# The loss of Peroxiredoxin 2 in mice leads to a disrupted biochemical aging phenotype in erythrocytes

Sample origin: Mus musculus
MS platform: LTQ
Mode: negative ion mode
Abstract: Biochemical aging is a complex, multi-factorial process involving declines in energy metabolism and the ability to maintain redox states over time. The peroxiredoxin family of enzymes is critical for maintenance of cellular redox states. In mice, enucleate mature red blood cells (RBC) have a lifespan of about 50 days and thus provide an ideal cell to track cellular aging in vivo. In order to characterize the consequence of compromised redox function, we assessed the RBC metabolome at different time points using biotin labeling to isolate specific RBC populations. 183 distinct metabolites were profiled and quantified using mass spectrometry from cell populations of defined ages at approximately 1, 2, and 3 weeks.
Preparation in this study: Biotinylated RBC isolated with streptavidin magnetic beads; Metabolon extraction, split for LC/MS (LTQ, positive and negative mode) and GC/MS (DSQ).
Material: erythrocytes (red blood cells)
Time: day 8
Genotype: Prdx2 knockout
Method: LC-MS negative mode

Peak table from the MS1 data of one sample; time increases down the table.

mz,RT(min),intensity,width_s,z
288.0,4.74,1.1e3,3,-
455.6,4.74,1.0e3,5,-
491.3,4.74,9.5e2,3,-
422.2,4.74,9.3e2,4,-
591.9,4.75,2.1e3,4,-
354.9,4.75,1.8e3,3,-
357.6,4.75,1.5e3,5,-
433.4,4.75,1.3e3,2,-
263.1,4.75,1.1e3,6,-
274.3,4.75,1.1e3,5,-
490.3,4.75,1.0e3,3,-
602.0,4.75,9.6e2,4,-
447.5,4.75,9.2e2,7,-
242.5,4.76,4.3e3,5,-
582.2,4.76,1.3e3,2,-
367.6,4.76,1.3e3,2,-
542.2,4.76,1.3e3,12,-
435.7,4.76,1.1e3,3,-
414.9,4.77,1.6e3,3,-
517.7,4.77,1.5e3,2,-
348.0,4.77,1.4e3,3,-
527.7,4.77,1.3e3,3,-
390.1,4.77,1.2e3,2,-
401.9,4.77,1.0e3,14,-
405.5,4.77,9.9e2,3,-
473.7,4.77,9.6e2,4,-
323.7,4.77,9.2e2,6,-
272.6,4.77,2.5e3,8,-
265.3,4.77,2.3e3,3,-
309.3,4.77,1.7e3,15,-
246.8,4.77,1.7e3,3,-
321.6,4.77,1.4e3,2,-
427.6,4.77,1.3e3,5,-
449.2,4.77,1.3e3,5,-
355.3,4.77,1.2e3,5,-
322.6,4.77,1.1e3,2,-
506.9,4.77,1.1e3,13,-
667.7,4.77,1.0e3,4,-
580.1,4.77,9.3e2,1,-
430.4,4.77,9.2e2,3,-
